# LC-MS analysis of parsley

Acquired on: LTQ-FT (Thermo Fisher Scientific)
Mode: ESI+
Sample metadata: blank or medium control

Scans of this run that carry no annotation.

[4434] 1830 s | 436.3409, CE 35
"质荷比","相对强度"
"149.016","4"
"391.124","100"

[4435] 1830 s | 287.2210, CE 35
"质荷比","相对强度"
"110.973","34"
"124.936","37"
"126.834","9"
"129.112","11"
"131.133","10"
"143.037","13"
"146.972","10"
"163.194","20"
"165.070","10"
"174.924","60"
"176.102","36"
"186.855","22"
"189.023","19"
"192.897","12"
"199.083","58"
"207.110","13"
"222.930","58"
"224.890","82"
"229.742","31"
"241.921","16"
"245.050","18"
"245.972","50"
"250.970","33"
"258.759","9"
"263.882","11"
"269.119","100"
"269.990","33"
"272.832","17"

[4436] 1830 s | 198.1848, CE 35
"质荷比","相对强度"
"66.923","20"
"69.001","39"
"70.998","20"
"72.032","18"
"78.974","28"
"80.984","43"
"82.976","100"
"85.955","24"
"93.042","44"
"94.954","40"
"97.080","95"
"100.018","30"
"107.018","59"
"109.014","8"
"111.033","41"
"114.084","31"
"121.090","59"
"123.128","10"
"125.128","19"
"134.998","10"
"137.970","11"
"139.092","11"
"142.149","12"
"156.205","15"
"156.954","9"
"163.059","18"
"180.056","22"
"180.998","11"

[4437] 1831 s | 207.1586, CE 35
"质荷比","相对强度"
"88.985","23"
"133.055","52"
"145.029","35"
"151.087","100"
"189.129","10"

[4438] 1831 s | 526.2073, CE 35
"质荷比","相对强度"
"436.057","38"
"438.114","40"
"467.064","62"
"479.764","70"
"481.162","33"
"488.036","27"
"503.500","83"
"507.867","100"
"508.988","29"

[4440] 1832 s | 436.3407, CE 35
"质荷比","相对强度"
"148.903","5"
"390.210","8"
"390.990","100"

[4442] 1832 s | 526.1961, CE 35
"质荷比","相对强度"
"172.887","36"
"438.054","59"
"480.071","39"
"481.768","59"
"484.225","100"
"484.859","48"
"497.422","68"
"499.003","78"
"508.440","80"
"510.755","30"

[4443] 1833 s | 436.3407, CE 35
"质荷比","相对强度"
"378.173","4"
"389.869","4"
"391.267","26"
"392.104","100"
"395.841","8"
"404.966","3"
"419.201","4"
"420.306","8"

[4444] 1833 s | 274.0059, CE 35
"质荷比","相对强度"
"92.946","10"
"98.931","17"
"100.097","13"
"115.037","13"
"123.060","13"
"135.159","34"
"151.020","41"
"163.092","33"
"169.074","12"
"175.046","13"
"177.096","34"
"189.139","13"
"190.218","17"
"192.027","32"
"201.208","16"
"211.054","21"
"214.796","10"
"218.249","12"
"228.117","28"
"229.943","64"
"232.800","67"
"245.088","10"
"245.970","17"
"251.075","9"
"255.775","100"
"256.732","94"

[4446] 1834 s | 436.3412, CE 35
"质荷比","相对强度"
"148.955","7"
"279.034","5"
"391.175","100"

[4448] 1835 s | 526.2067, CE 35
"质荷比","相对强度"
"413.711","41"
"468.768","29"
"472.180","44"
"477.899","27"
"480.889","57"
"495.982","26"
"501.765","78"
"508.086","100"
"508.747","24"
"510.115","27"
"516.920","47"

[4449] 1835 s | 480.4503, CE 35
"质荷比","相对强度"
"282.025","40"
"398.710","19"
"399.887","52"
"428.280","26"
"433.798","100"
"435.029","17"
"451.379","62"
"462.071","37"
"463.137","36"
"465.913","24"

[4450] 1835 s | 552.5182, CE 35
"质荷比","相对强度"
"388.179","33"
"456.203","23"
"470.070","11"
"489.284","37"
"493.155","20"
"497.882","30"
"516.287","63"
"533.891","100"
"534.604","16"

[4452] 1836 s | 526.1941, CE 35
"质荷比","相对强度"
"285.803","80"
"391.319","70"
"426.840","28"
"454.244","39"
"498.732","100"
"499.708","33"
"507.727","31"
"510.769","65"

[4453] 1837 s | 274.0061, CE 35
"质荷比","相对强度"
"92.921","5"
"123.984","10"
"149.058","5"
"160.970","9"
"163.189","29"
"189.147","18"
"201.225","12"
"203.081","27"
"204.050","8"
"213.903","14"
"215.999","15"
"217.094","25"
"227.931","5"
"229.031","12"
"231.185","11"
"232.929","100"
"236.042","4"
"239.063","20"
"245.989","19"
"251.119","9"
"256.189","80"
"257.316","18"
"258.019","6"

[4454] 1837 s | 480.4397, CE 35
"质荷比","相对强度"
"154.047","53"
"234.280","48"
"282.248","23"
"290.758","24"
"298.291","41"
"413.324","100"
"421.225","71"
"423.028","81"
"436.268","31"
"437.260","41"
"438.860","78"
"461.738","21"
"462.530","85"
"463.290","48"

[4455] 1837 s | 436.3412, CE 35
"质荷比","相对强度"
"149.032","7"
"391.288","19"
"392.087","100"
"395.989","4"

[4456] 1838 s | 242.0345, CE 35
"质荷比","相对强度"
"97.134","4"
"106.980","4"
"108.997","3"
"172.957","4"
"182.053","3"
"183.166","5"
"197.033","7"
"198.150","3"
"199.222","5"
"200.022","5"
"200.996","100"
"206.237","6"
"210.047","4"
"214.104","5"
"218.909","4"
"223.113","13"
"224.063","30"

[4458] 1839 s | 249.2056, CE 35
"质荷比","相对强度"
"114.995","24"
"116.915","13"
"173.013","100"
"231.106","9"

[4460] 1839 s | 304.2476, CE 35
"质荷比","相对强度"
"110.936","3"
"113.098","5"
"199.054","16"
"228.228","4"
"240.896","8"
"257.087","4"
"258.879","20"
"262.892","38"
"263.989","8"
"275.128","5"
"280.773","25"
"286.106","75"
"286.920","100"
"292.029","4"

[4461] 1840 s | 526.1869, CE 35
"质荷比","相对强度"
"400.118","59"
"411.978","39"
"413.829","47"
"436.316","67"
"467.142","17"
"479.683","22"
"491.018","35"
"506.548","100"
"509.016","73"
"510.027","19"
"510.766","32"

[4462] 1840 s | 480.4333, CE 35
"质荷比","相对强度"
"135.073","30"
"272.239","36"
"312.813","73"
"324.298","100"
"333.343","36"
"366.091","30"
"392.032","25"
"408.743","70"
"434.009","41"
"439.189","28"
"440.788","56"
"461.731","41"

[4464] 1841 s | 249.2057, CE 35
"质荷比","相对强度"
"100.986","5"
"114.843","28"
"117.004","12"
"172.909","100"
"174.922","9"
"230.944","12"

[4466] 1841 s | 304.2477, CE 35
"质荷比","相对强度"
"199.107","20"
"218.834","5"
"240.997","4"
"258.893","11"
"262.877","63"
"263.898","10"
"274.024","4"
"286.044","57"
"286.856","100"
"295.239","4"

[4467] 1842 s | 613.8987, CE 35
"质荷比","相对强度"
"357.306","25"
"555.231","79"
"556.067","65"
"568.191","66"
"569.647","100"
"577.847","98"
"595.225","67"
"595.849","78"
"596.637","37"

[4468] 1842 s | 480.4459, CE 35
"质荷比","相对强度"
"208.170","22"
"348.277","37"
"384.219","48"
"391.735","65"
"414.852","92"
"423.235","100"
"439.242","22"
"439.870","14"
"455.042","41"
"460.290","37"
"461.895","26"
"462.947","62"

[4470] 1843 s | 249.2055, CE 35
"质荷比","相对强度"
"101.034","4"
"114.948","38"
"116.954","15"
"172.953","100"
"175.021","6"
"192.959","4"
"231.074","13"

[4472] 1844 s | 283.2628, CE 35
"质荷比","相对强度"
"92.938","4"
"94.982","16"
"96.976","5"
"106.970","5"
"109.085","17"
"110.947","6"
"120.974","9"
"122.926","6"
"134.978","12"
"137.078","3"
"149.079","13"
"151.106","3"
"163.081","7"
"165.057","4"
"177.209","8"
"191.186","5"
"205.153","3"
"213.180","6"
"223.054","3"
"236.934","4"
"238.255","4"
"247.192","39"
"251.149","3"
"265.274","100"
"267.038","6"

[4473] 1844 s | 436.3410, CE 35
"质荷比","相对强度"
"392.213","100"
"396.034","3"
"424.741","5"

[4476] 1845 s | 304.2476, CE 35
"质荷比","相对强度"
"125.050","3"
"199.074","22"
"219.036","3"
"223.050","4"
"241.064","3"
"257.817","5"
"258.985","4"
"262.821","29"
"268.937","4"
"285.826","23"
"286.690","100"

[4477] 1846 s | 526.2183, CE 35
"质荷比","相对强度"
"429.742","27"
"479.956","27"
"489.922","29"
"496.760","31"
"497.462","100"
"507.878","29"
"508.929","52"

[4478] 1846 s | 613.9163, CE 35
"质荷比","相对强度"
"355.290","29"
"402.105","37"
"501.513","34"
"517.977","76"
"572.321","64"
"595.940","100"

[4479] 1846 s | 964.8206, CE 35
"质荷比","相对强度"
"653.151","100"

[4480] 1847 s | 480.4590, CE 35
"质荷比","相对强度"
"238.030","25"
"275.972","25"
"355.958","20"
"375.267","24"
"380.301","65"
"381.196","25"
"391.855","21"
"394.985","25"
"407.791","62"
"433.670","22"
"438.894","17"
"439.528","16"
"462.098","100"
"463.420","23"

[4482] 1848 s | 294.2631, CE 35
"质荷比","相对强度"
"249.035","100"
"276.166","4"

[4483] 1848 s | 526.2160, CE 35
"质荷比","相对强度"
"407.750","46"
"467.168","31"
"475.193","100"
"490.061","58"
"507.931","84"
"509.287","30"

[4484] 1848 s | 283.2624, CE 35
"质荷比","相对强度"
"93.044","4"
"94.975","15"
"97.003","5"
"109.053","11"
"121.101","12"
"122.976","4"
"135.125","19"
"136.939","5"
"149.056","13"
"151.040","8"
"163.085","11"
"165.091","5"
"169.039","5"
"177.175","4"
"213.083","5"
"227.080","3"
"241.132","3"
"247.281","48"
"265.209","100"
"267.125","9"
"268.123","3"

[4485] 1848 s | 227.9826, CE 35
"质荷比","相对强度"
"186.930","100"
"209.100","5"
"210.009","9"

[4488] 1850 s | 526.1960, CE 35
"质荷比","相对强度"
"312.218","18"
"427.995","47"
"471.540","18"
"479.709","18"
"482.115","44"
"489.675","100"
"496.393","19"
"507.991","46"
"509.157","34"
"511.504","56"

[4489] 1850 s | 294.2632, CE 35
"质荷比","相对强度"
"249.044","100"
"252.954","3"
"275.975","4"

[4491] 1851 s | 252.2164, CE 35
"质荷比","相对强度"
"151.051","7"
"206.129","6"
"207.050","100"
"210.982","17"
"228.864","3"
"233.995","21"
"234.938","6"

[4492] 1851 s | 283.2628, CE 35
"质荷比","相对强度"
"95.003","18"
"96.925","4"
"99.070","3"
"107.008","4"
"109.062","10"
"121.098","6"
"123.048","4"
"135.010","20"
"137.098","6"
"149.111","19"
"151.133","10"
"163.105","7"
"165.028","5"
"169.160","5"
"177.139","5"
"191.175","5"
"213.126","5"
"237.294","5"
"247.235","40"
"265.157","100"
"267.099","6"

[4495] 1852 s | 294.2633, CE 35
"质荷比","相对强度"
"173.038","4"
"249.156","100"
"276.047","4"

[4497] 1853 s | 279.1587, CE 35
"质荷比","相对强度"
"148.948","35"
"166.954","6"
"204.213","15"
"204.933","100"
"233.057","3"
"237.159","6"
"237.829","5"
"261.223","13"

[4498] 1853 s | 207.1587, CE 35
"质荷比","相对强度"
"89.014","20"
"133.042","45"
"145.021","29"
"151.085","100"
"189.031","9"

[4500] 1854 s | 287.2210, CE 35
"质荷比","相对强度"
"111.079","16"
"112.104","5"
"125.144","9"
"131.010","5"
"146.876","14"
"149.059","4"
"157.169","7"
"159.123","4"
"160.859","6"
"171.104","11"
"174.968","43"
"186.947","14"
"189.075","5"
"199.076","47"
"202.139","7"
"204.805","4"
"213.268","5"
"217.228","6"
"223.042","17"
"224.951","77"
"226.228","6"
"227.259","5"
"230.936","13"
"243.136","6"
"245.131","12"
"245.969","28"
"269.236","100"
"275.940","17"

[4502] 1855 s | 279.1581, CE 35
"质荷比","相对强度"
"148.965","25"
"167.042","7"
"204.855","100"
"237.753","7"
"261.142","16"

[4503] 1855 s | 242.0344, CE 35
"质荷比","相对强度"
"80.987","14"
"85.080","8"
"95.117","8"
"97.013","5"
"108.956","11"
"113.007","4"
"123.011","15"
"130.104","3"
"136.073","7"
"143.127","5"
"145.155","9"
"149.079","10"
"160.193","6"
"162.976","4"
"173.025","4"
"180.063","7"
"181.861","6"
"183.034","5"
"185.234","15"
"187.940","9"
"197.088","7"
"200.997","100"
"205.248","24"
"206.175","13"
"223.133","39"
"224.147","56"
"225.138","10"
"232.950","4"

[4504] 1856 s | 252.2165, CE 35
"质荷比","相对强度"
"188.870","3"
"207.132","100"
"211.016","20"
"228.827","3"
"234.068","25"
"234.953","7"

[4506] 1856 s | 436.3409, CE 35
"质荷比","相对强度"
"390.949","100"

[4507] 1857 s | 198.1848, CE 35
"质荷比","相对强度"
"66.967","21"
"68.987","69"
"71.005","18"
"72.020","20"
"78.911","25"
"81.006","77"
"82.939","100"
"84.927","11"
"85.985","20"
"92.963","56"
"95.016","62"
"97.071","93"
"100.014","44"
"107.075","69"
"109.031","13"
"111.078","39"
"113.992","33"
"121.051","71"
"124.096","10"
"125.089","28"
"128.054","39"
"135.029","17"
"139.169","8"
"142.151","13"
"156.080","16"
"156.932","9"
"163.113","12"
"180.161","31"
